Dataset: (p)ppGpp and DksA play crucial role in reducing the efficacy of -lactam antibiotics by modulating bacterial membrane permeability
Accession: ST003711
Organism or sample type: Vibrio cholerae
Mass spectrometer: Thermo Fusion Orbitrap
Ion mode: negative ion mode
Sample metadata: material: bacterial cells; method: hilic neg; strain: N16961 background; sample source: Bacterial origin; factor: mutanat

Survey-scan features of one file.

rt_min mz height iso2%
2.59 263.019 1.6e4 -
2.59 356.121 1.5e4 -
2.59 333.094 1.3e4 -
2.59 310.822 1.1e4 -
2.59 359.716 1.0e4 -
2.59 201.802 8.8e3 -
2.59 500.659 7.9e3 -
2.59 188.056 7.1e3 -
2.59 502.657 5.4e3 -
2.62 434.266 3.9e4 -
2.62 480.562 3.0e4 -
2.62 162.042 2.4e4 -
2.62 466.585 2.1e4 -
2.62 267.072 2.0e4 -
2.62 420.251 1.6e4 -
2.62 558.489 1.6e4 -
2.62 417.322 1.5e4 -
2.62 112.051 1.4e4 -
2.62 630.425 1.4e4 -
2.62 388.658 1.1e4 -
2.62 628.428 7.7e3 -
2.62 637.527 7.5e3 -
2.62 470.580 6.8e3 -
2.62 524.544 6.5e3 -
2.62 123.902 6.4e3 -
2.62 256.822 6.1e3 -
2.62 298.752 5.7e3 -
2.65 259.816 2.4e4 -
2.65 434.004 1.7e4 -
2.65 540.518 1.6e4 -
2.65 436.002 1.3e4 -
2.65 201.026 8.6e3 -
2.65 330.204 8.3e3 -
2.65 143.978 7.6e3 -
2.65 209.854 7.2e3 -
2.65 544.513 6.8e3 -
2.65 229.030 6.4e3 -
2.65 760.454 4.9e3 -
2.65 374.682 4.8e3 -
2.68 231.045 5.4e4 -
2.68 208.964 3.9e4 -
2.68 171.947 3.7e4 -
2.68 306.058 3.2e4 -
2.68 118.918 1.8e4 -
2.68 219.087 1.7e4 -
2.68 398.028 1.7e4 -
2.68 185.057 1.5e4 -
2.68 227.033 1.5e4 -
2.68 538.521 1.2e4 -
2.68 114.019 1.1e4 -
2.68 271.167 1.1e4 -
2.68 632.422 1.1e4 -
2.68 210.961 1.1e4 -
2.68 192.990 1.0e4 -
2.68 233.008 1.0e4 -
2.68 721.494 1.0e4 -
2.68 130.957 1.0e4 -
2.68 412.621 9.4e3 -
2.68 400.025 9.3e3 -
2.68 158.046 9.2e3 -
2.68 693.472 9.1e3 -
2.68 303.063 7.7e3 -
2.68 325.092 6.9e3 -
2.68 454.102 5.9e3 -
2.71 218.993 1.6e4 -
2.71 320.717 1.4e4 -
2.71 132.012 1.3e4 -
2.71 286.177 1.2e4 -
2.71 268.793 1.0e4 -
2.71 146.966 1.0e4 -
2.71 507.937 1.0e4 -
2.71 408.057 9.8e3 -
2.71 289.068 8.9e3 -
2.71 219.845 8.7e3 -
2.71 166.836 7.6e3 -
2.71 990.106 6.8e3 -
2.71 261.893 6.5e3 -
2.74 312.095 4.8e4 -
2.74 91.003 2.7e4 -
2.74 155.035 2.3e4 -
2.74 112.988 2.1e4 -
2.74 329.085 1.9e4 -
2.74 120.928 1.8e4 -
2.74 202.987 1.6e4 -
2.74 468.583 1.3e4 -
2.74 164.058 1.2e4 -
2.74 583.867 8.2e3 -
2.74 634.419 7.9e3 -
2.74 413.105 6.9e3 -
2.74 285.271 6.8e3 -
2.74 200.174 6.6e3 -
2.74 697.482 6.2e3 -
2.74 290.841 5.5e3 -
2.77 102.957 1.6e4 -
2.77 185.022 1.5e4 -
2.77 135.971 1.3e4 -
2.77 509.934 1.0e4 -
2.77 190.072 9.3e3 -
2.77 300.869 8.8e3 -
2.77 140.986 8.2e3 -
2.77 111.045 7.7e3 -
2.77 292.838 7.2e3 -
2.80 374.019 4.4e4 -
2.80 348.026 3.8e4 -
2.80 238.076 3.3e4 -
2.80 266.090 3.2e4 -
2.80 117.056 1.7e4 -
2.80 560.487 1.2e4 -
2.80 616.448 9.7e3 -
2.80 300.749 9.7e3 -
2.80 121.944 9.0e3 -
2.80 213.088 8.0e3 -
2.80 255.124 7.6e3 -
2.80 266.796 7.4e3 -
2.80 986.111 7.1e3 -
2.83 133.014 1.8e4 -
2.83 172.061 1.5e4 -
2.83 706.355 1.1e4 -
2.83 688.383 1.1e4 -
2.83 281.055 1.1e4 -
2.83 316.188 1.0e4 -
2.83 704.357 9.3e3 -
2.83 708.352 8.6e3 -
2.83 141.092 7.6e3 -
2.83 285.784 6.8e3 -
2.83 406.949 6.2e3 -
2.83 433.649 6.2e3 -
2.83 276.825 5.8e3 -
2.83 282.809 5.3e3 -
2.83 153.030 5.0e3 -
2.83 343.742 4.7e3 -
2.86 426.315 4.0e4 -
2.86 357.215 3.2e4 -
2.86 433.344 2.3e4 -
2.86 201.113 2.2e4 -
2.86 412.299 1.8e4 -
2.86 402.270 1.7e4 -
2.86 428.312 1.2e4 -
2.86 251.079 9.0e3 -
2.86 692.378 8.1e3 -
2.86 361.713 8.0e3 -
2.86 199.049 7.6e3 -
2.86 507.581 6.8e3 -
2.86 686.386 5.9e3 -
2.89 229.156 5.1e4 -
2.89 281.099 5.0e4 -
2.89 99.009 4.8e4 -
2.89 336.159 4.5e4 -
2.89 88.040 3.7e4 -
2.89 362.084 3.1e4 -
2.89 153.019 9.8e3 -
2.92 444.247 5.0e4 -
2.92 176.056 4.7e4 -
2.92 74.025 4.4e4 -
2.92 147.030 3.9e4 -
2.92 199.038 3.0e4 -
2.92 85.029 2.4e4 -
2.92 219.979 2.1e4 -
2.92 144.030 1.7e4 -
2.92 250.973 1.6e4 -
2.92 126.020 1.2e4 -
2.92 218.067 1.0e4 -
2.92 165.077 1.0e4 -
2.92 199.098 8.4e3 -
2.92 167.877 7.2e3 -
2.92 223.028 5.8e3 -
2.95 102.019 5.5e4 -
2.95 144.066 5.3e4 -
2.95 171.066 4.8e4 -
2.95 113.024 4.6e4 -
2.95 201.124 4.3e4 -
2.95 154.965 4.1e4 -
2.95 163.061 3.9e4 -
2.95 168.981 3.3e4 -
2.95 200.056 3.2e4 -
2.95 191.056 3.1e4 -
2.95 274.141 2.9e4 -
2.95 157.014 2.9e4 -
2.95 129.019 2.5e4 -
2.95 288.157 2.3e4 -
2.95 130.051 2.2e4 -
2.95 243.124 1.8e4 -
2.95 158.046 1.7e4 -
2.95 243.135 1.5e4 -
2.95 206.067 1.4e4 -
2.95 203.056 1.4e4 -
2.95 241.108 1.3e4 -
2.95 156.067 1.2e4 -
2.95 188.056 1.1e4 -
2.95 248.078 1.1e4 -
2.95 124.040 7.3e3 -
2.95 125.035 6.8e3 -
2.95 155.071 6.4e3 -
2.95 157.050 5.5e3 -
2.98 370.235 4.4e4 -
2.98 103.004 3.5e4 -
2.98 141.056 3.5e4 -
2.98 215.104 3.2e4 -
2.98 205.065 3.2e4 -
2.98 173.045 2.4e4 -
2.98 193.012 2.4e4 -
2.98 227.140 2.3e4 -
2.98 323.089 2.1e4 -
2.98 179.056 1.6e4 -
2.98 210.984 1.6e4 -
2.98 97.066 1.3e4 -
2.98 199.969 1.3e4 -
2.98 201.040 9.4e3 -
2.98 248.174 9.0e3 -
2.98 223.082 8.6e3 -
2.98 358.199 8.0e3 -
2.98 411.323 7.1e3 -
2.98 165.032 5.5e3 -
2.98 113.035 4.9e3 -
3.01 356.851 4.4e4 -
3.01 213.985 4.1e4 -
3.01 173.057 3.9e4 -
3.01 358.848 3.1e4 -
3.01 284.916 2.8e4 -
3.01 83.050 2.1e4 -
3.01 99.045 1.7e4 -
3.01 392.183 1.5e4 -
3.01 175.061 1.4e4 -
3.01 207.051 1.3e4 -
3.01 340.877 1.1e4 -
3.01 72.993 1.0e4 -
3.01 185.155 1.0e4 -
3.01 158.912 9.0e3 -
3.01 114.980 8.2e3 -
3.01 500.658 7.6e3 -
3.01 125.024 7.5e3 -
3.01 169.877 6.7e3 -
3.01 82.030 5.1e3 -
3.04 389.291 3.7e4 -
3.04 141.924 3.2e4 -
3.04 98.967 2.7e4 -
3.04 372.214 1.9e4 -
3.04 191.108 1.9e4 -
3.04 269.249 1.8e4 -
3.04 483.319 1.7e4 -
3.04 230.103 1.6e4 -
3.04 160.911 9.6e3 -
3.04 213.186 9.5e3 -
3.04 507.221 8.8e3 -
3.04 215.033 8.5e3 -
3.04 224.057 8.0e3 -
3.04 343.000 7.5e3 -
3.04 435.152 5.8e3 -
3.06 152.035 3.6e4 -
3.06 297.153 3.4e4 -
3.06 171.139 2.9e4 -
3.06 241.217 2.9e4 -
3.06 336.692 2.7e4 -
3.06 467.244 1.8e4 -
3.06 404.632 1.7e4 -
3.06 257.089 1.5e4 -
3.06 314.731 1.2e4 -
3.06 209.854 1.1e4 -
3.06 157.037 8.3e3 -
3.06 173.093 8.2e3 -
3.06 111.033 8.0e3 -
3.06 673.463 8.0e3 -
3.06 114.934 6.4e3 -
3.06 491.607 6.3e3 -
3.09 301.141 5.0e4 -
3.09 247.170 4.8e4 -
3.09 155.002 4.7e4 -
3.09 411.108 3.4e4 33
3.09 216.088 2.5e4 -
3.09 213.077 2.1e4 -
3.09 165.040 1.8e4 -
3.09 359.716 1.6e4 -
3.09 135.045 1.4e4 -
3.09 177.092 1.1e4 -
3.09 109.041 1.1e4 -
3.09 634.419 1.1e4 -
3.09 144.045 1.1e4 -
3.09 166.860 1.1e4 -
3.09 255.089 1.0e4 -
3.09 126.017 1.0e4 -
3.09 385.307 9.2e3 -
3.09 375.249 9.1e3 -
3.09 212.075 7.8e3 -
3.09 207.139 7.5e3 -
3.09 211.851 7.1e3 -
3.09 435.646 6.7e3 -
3.09 257.043 5.9e3 -
3.09 102.028 5.0e3 -
3.12 289.000 4.3e4 -
3.12 185.057 4.1e4 -
3.12 242.985 3.6e4 -
3.12 482.560 3.3e4 -
3.12 484.557 2.3e4 -
3.12 110.900 2.3e4 -
3.12 362.933 1.9e4 -
3.12 251.044 1.8e4 -
3.12 632.422 1.6e4 -
3.12 290.997 1.5e4 -
3.12 320.717 1.4e4 -
3.12 279.233 1.4e4 -
3.12 216.051 1.4e4 -
3.12 708.352 1.2e4 -
3.12 273.026 1.2e4 -
3.12 375.131 1.2e4 -
3.12 283.786 1.1e4 -
3.12 436.865 1.1e4 -
3.12 171.077 1.0e4 -
3.12 340.072 9.9e3 -
3.12 509.578 9.8e3 -
3.12 438.863 9.8e3 -
3.12 357.719 9.7e3 -
3.12 346.928 8.5e3 -
3.12 141.067 7.6e3 -
3.12 238.801 7.4e3 -
3.12 583.511 7.3e3 -
3.12 581.514 7.2e3 -
3.12 372.989 6.7e3 -
3.12 348.925 6.3e3 -
3.12 227.005 6.3e3 -
3.12 511.576 6.2e3 -
3.12 416.848 5.6e3 -
3.12 641.470 5.5e3 -
3.12 262.976 5.5e3 -
3.12 341.745 5.2e3 -
3.12 102.064 5.2e3 -
3.12 418.326 5.1e3 -
3.12 295.875 4.8e3 -
3.15 293.066 5.1e4 33
3.15 159.030 3.2e4 -
3.15 480.562 3.0e4 -
3.15 205.160 2.8e4 -
3.15 162.940 2.4e4 -
3.15 137.918 2.0e4 -
3.15 173.009 1.9e4 -
3.15 329.153 1.9e4 -
3.15 554.495 1.8e4 -
3.15 166.051 1.6e4 -
3.15 244.982 1.3e4 -
3.15 361.713 1.1e4 -
3.15 293.003 9.5e3 -
3.15 312.734 9.3e3 -
3.15 507.581 8.9e3 -
3.15 388.658 8.6e3 -
3.15 390.295 8.2e3 -
3.15 316.728 7.1e3 -
3.15 298.757 6.9e3 -
3.15 154.037 6.8e3 -
3.15 598.477 6.5e3 -
3.15 123.902 6.1e3 -
3.15 300.086 5.1e3 -
3.15 85.999 5.0e3 -
3.15 526.542 4.9e3 -
3.18 146.966 3.2e4 -
3.18 390.655 1.7e4 -
3.18 630.425 1.5e4 -
3.18 692.378 1.3e4 -
3.18 486.554 1.2e4 -
3.18 478.565 1.1e4 -
3.18 394.650 1.0e4 -
3.18 764.314 9.1e3 -
3.18 164.839 8.9e3 -
3.18 139.975 8.7e3 -
3.18 990.106 8.5e3 -
3.18 766.311 8.2e3 -
3.18 544.513 8.1e3 -
3.18 780.287 8.0e3 -
3.18 412.622 8.0e3 -
3.18 702.360 8.0e3 -
3.18 254.968 6.6e3 -
3.18 552.498 6.6e3 -
3.18 600.475 5.8e3 -
3.18 522.549 5.6e3 -
3.18 156.067 5.2e3 -
3.18 219.176 5.1e3 -
3.21 119.947 5.5e4 -
3.21 220.971 3.2e4 -
3.21 556.492 2.6e4 -
3.21 540.518 2.2e4 -
3.21 614.451 1.8e4 -
3.21 616.448 1.5e4 -
3.21 538.520 1.4e4 -
3.21 542.515 1.4e4 -
3.21 268.793 1.4e4 -
3.21 468.583 1.3e4 -
3.21 222.968 1.3e4 -
3.21 988.109 1.1e4 -
3.21 762.316 9.3e3 -
3.21 628.428 8.6e3 -
3.21 320.085 8.0e3 -
3.21 524.544 7.6e3 -
3.21 108.021 7.0e3 -
3.21 972.135 6.8e3 -
3.21 778.290 5.3e3 -
3.21 216.908 4.9e3 -
3.24 558.489 1.8e4 -
3.24 392.653 1.7e4 -
3.24 690.381 1.6e4 -
3.24 464.588 1.5e4 -
3.24 246.098 1.2e4 -
3.24 216.099 9.8e3 -
